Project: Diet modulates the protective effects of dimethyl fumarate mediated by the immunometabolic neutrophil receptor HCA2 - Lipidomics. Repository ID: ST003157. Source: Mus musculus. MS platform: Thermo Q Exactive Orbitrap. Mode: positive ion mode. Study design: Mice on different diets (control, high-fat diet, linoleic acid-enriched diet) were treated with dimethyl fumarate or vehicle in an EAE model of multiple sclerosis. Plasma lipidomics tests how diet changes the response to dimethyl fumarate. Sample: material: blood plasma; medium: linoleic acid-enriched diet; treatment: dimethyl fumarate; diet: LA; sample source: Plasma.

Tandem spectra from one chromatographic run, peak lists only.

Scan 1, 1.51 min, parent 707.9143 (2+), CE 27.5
mz,I
133.086,100.0
177.113,24.6
1376.781,14.7
111.045,11.5
1375.738,9.6
155.071,9.4
283.175,7.9
137.061,7.4
113.060,6.8
239.148,6.4
195.124,6.2
131.071,5.3
130.087,4.7
243.124,4.4
199.097,4.1
157.086,4.1
1377.768,4.0
175.097,3.8
327.205,3.8
648.068,3.5
1233.895,3.5
99.044,3.5

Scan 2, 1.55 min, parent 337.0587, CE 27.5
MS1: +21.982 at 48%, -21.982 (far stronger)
mz,I
337.063,100.0
204.025,20.0
279.057,14.0
203.078,8.9
247.067,7.2
132.004,6.3
138.053,4.3
217.057,3.9
221.088,3.8
91.954,3.5
233.052,3.1
178.010,3.1
175.046,2.5
62.982,1.7
235.067,1.5
265.065,1.5
160.035,1.4
293.074,1.4
146.020,1.2
138.158,1.0
92.128,0.9

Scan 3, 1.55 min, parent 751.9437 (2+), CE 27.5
mz,I
133.086,100.0
209.118,49.9
177.113,20.6
135.081,11.3
1000.765,10.0
1213.684,9.0
820.406,9.0
181.433,8.7
924.287,8.7
117.138,7.9
132.034,7.9
164.111,7.7
142.101,7.5
133.677,7.4

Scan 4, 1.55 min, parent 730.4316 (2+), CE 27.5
mz,I
133.086,100.0
177.113,26.0
111.044,13.1
137.060,11.0
1421.807,9.6
300.128,8.4
243.122,8.2
113.061,8.1
350.447,8.0
238.129,7.6
139.265,6.7
174.500,6.4

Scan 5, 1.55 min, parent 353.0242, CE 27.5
mz,I
309.039,100.0
91.950,61.3
265.048,48.3
223.131,35.8
239.069,25.2
165.979,24.1
225.111,22.4
183.990,19.6

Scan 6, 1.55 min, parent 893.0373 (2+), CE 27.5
mz,I
133.086,100.0
177.112,41.5
1514.225,36.0
769.285,33.7
571.213,32.5
439.875,31.6
566.384,30.1
313.463,28.7
186.229,24.1
204.198,23.7
284.642,23.4
179.171,21.8
187.383,20.4
148.452,19.4
139.272,19.1
161.113,16.8
144.350,15.7

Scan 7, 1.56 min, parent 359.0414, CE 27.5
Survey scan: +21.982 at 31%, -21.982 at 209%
mz,I
359.045,100.0
269.049,33.9
287.059,18.6
199.992,12.1
301.039,11.3
204.025,8.5
240.232,7.0
91.954,6.6
255.034,6.4
315.054,5.9
247.094,5.3
195.977,4.0
211.248,3.8
132.077,3.6
210.099,3.5
57.080,3.1

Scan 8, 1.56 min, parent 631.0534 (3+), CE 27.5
mz,I
133.086,100.0
606.593,72.6
645.474,71.8
394.850,58.7
218.888,55.6
369.776,53.3
189.038,46.3
143.401,44.4
175.544,41.1
164.427,39.5
144.404,35.9
146.473,35.3

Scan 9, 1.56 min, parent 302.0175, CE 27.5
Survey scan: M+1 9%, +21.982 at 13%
mz,I
227.119,100.0
270.125,89.1
112.100,15.9
158.061,6.8
259.091,6.0
70.065,5.8
217.028,3.8
201.068,2.4
302.021,2.1
233.092,2.0
156.078,1.9
91.949,1.4
243.007,1.4
130.065,1.4
130.966,1.4
171.993,1.4
212.025,1.2
211.088,1.2
261.018,1.2
143.974,1.1
212.096,1.1
186.046,1.1

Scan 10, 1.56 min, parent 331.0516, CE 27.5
mz,I
287.056,100.0
243.066,73.4
225.055,55.6
305.067,48.3
269.045,48.0
261.077,21.9
266.083,19.1
310.071,16.9
199.076,15.5
56.965,12.0
91.952,11.8
328.083,10.2
217.087,7.2
201.057,6.1
125.108,5.9
52.942,5.1
66.097,5.0
55.010,4.5

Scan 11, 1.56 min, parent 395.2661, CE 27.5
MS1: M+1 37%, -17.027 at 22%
mz,I
91.952,100.0
378.244,52.4
219.175,47.9
342.655,46.1
70.055,35.7
52.902,29.2

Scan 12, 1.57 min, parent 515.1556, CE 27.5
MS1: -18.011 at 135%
mz,I
91.949,100.0
91.955,46.6
153.170,35.4
52.909,27.4

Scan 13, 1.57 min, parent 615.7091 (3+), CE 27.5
mz,I
1563.330,100.0
839.809,94.5
1742.237,85.3
846.022,76.4
604.966,72.2
133.086,64.6
313.659,64.5
268.008,60.4
143.807,44.1

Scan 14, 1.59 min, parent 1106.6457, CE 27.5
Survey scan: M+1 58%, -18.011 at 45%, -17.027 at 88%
mz,I
89.060,100.0
91.949,91.9
133.087,59.3
87.045,46.9
403.957,34.6
885.034,32.8

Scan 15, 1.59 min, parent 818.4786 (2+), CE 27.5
mz,I
133.086,100.0
1377.094,56.5
1246.503,53.3
968.067,49.7
754.396,42.4
162.579,32.9
259.528,32.3
224.335,30.2
265.683,29.0
180.115,28.2

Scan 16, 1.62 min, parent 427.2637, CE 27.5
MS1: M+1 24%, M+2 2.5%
mz,I
427.268,100.0

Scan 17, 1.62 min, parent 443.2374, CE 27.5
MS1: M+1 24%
mz,I
443.240,100.0
91.954,16.5
91.949,15.2
130.900,12.3
131.002,10.8
189.871,10.6
161.976,10.2

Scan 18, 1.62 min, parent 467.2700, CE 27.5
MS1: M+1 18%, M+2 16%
mz,I
467.274,100.0
51.919,5.1
91.949,4.4
221.112,3.1
381.697,1.8
151.959,1.5
199.764,1.5
57.070,1.4

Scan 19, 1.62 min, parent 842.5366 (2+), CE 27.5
mz,I
133.086,100.0
323.258,54.0
1358.374,36.5
1353.196,36.0
778.266,30.1
177.112,29.5
279.233,28.0
500.571,27.3
325.677,26.1
395.528,25.5
350.065,24.4
257.197,23.9
354.870,23.3
284.678,20.8
152.742,18.7
158.991,17.3
172.840,16.9
141.493,13.8

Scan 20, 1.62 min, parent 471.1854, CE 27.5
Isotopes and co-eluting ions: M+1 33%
mz,I
235.091,100.0
219.175,61.5
253.101,14.2
146.061,7.8
120.082,7.5
91.949,7.4
91.955,5.5
161.071,4.2
471.190,4.1
252.093,4.0
237.107,3.8
70.065,3.8
203.118,3.0
163.003,2.7
124.033,2.4

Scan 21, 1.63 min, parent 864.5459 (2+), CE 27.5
mz,I
133.086,100.0
982.677,36.2
323.258,34.2
1268.391,33.5
420.879,29.1
732.090,27.7
526.408,25.6
511.231,25.3
301.766,23.8
326.924,23.5
282.699,22.5
221.284,20.2
222.246,18.8
160.524,18.2
147.555,16.2
122.286,16.1

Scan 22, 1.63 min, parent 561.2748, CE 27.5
mz,I
561.281,100.0
430.205,14.0
502.265,11.5
104.107,11.4
184.074,11.2
91.950,10.0
519.907,6.6
105.111,6.0
545.655,5.9
268.975,5.5
390.874,5.4
69.908,4.7
69.009,4.7
52.976,4.7

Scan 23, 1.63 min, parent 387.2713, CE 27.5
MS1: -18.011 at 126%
mz,I
277.218,100.0
113.096,70.0
91.950,67.5
139.112,63.7
121.102,52.5
95.086,50.8
85.029,47.1
128.163,45.2
165.066,41.9
260.168,40.3

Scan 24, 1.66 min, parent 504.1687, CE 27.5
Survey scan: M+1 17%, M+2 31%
mz,I
267.081,100.0
146.061,70.6
504.172,11.3
125.016,9.7
203.119,9.4
175.087,6.5
238.101,4.9
298.123,4.6
179.062,4.6
91.952,4.1
297.115,2.6
207.057,2.2
455.329,1.9
353.329,1.6
238.904,1.6
437.364,1.6
267.050,1.5
267.058,1.4
77.069,1.3

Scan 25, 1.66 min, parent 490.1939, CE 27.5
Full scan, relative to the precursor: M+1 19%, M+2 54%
mz,I
91.954,100.0
303.795,99.6
449.119,95.8
107.852,88.9

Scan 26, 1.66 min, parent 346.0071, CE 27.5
mz,I
85.029,100.0
302.030,75.7
86.032,62.7
273.755,35.2
229.231,31.6
67.087,27.8

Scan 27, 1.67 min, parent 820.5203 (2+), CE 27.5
mz,I
133.086,100.0
177.112,45.5
1487.644,32.3
1287.146,31.2
771.310,28.0
597.346,25.7
516.737,25.7
327.747,24.9
332.656,22.5
370.331,21.5
281.547,20.9
289.603,20.9
241.497,18.1
190.721,18.0
157.700,17.8
121.031,15.1
136.317,14.4
144.776,13.8
117.181,11.3

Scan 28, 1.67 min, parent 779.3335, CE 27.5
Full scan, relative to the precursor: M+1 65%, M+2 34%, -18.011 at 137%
mz,I
779.332,100.0
495.747,35.3
706.211,33.5
514.008,31.8
89.060,31.3
469.793,28.3
454.774,27.7
91.954,27.7
409.337,27.3
256.214,27.2
336.833,26.6
87.044,24.6
83.991,23.9
142.839,23.3
81.966,22.4
69.012,21.2

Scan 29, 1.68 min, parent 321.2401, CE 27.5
mz,I
321.244,100.0
251.165,40.9
221.154,8.0
91.952,6.0
201.166,3.7
133.057,3.4
229.944,3.4
52.024,2.4

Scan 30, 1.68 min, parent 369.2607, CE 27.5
mz,I
85.029,100.0
277.217,91.8
295.228,64.5
279.009,43.6
91.949,40.0
95.086,38.6
60.081,36.6
287.056,33.7
109.102,33.0
305.066,30.9
328.957,28.9
365.081,26.7
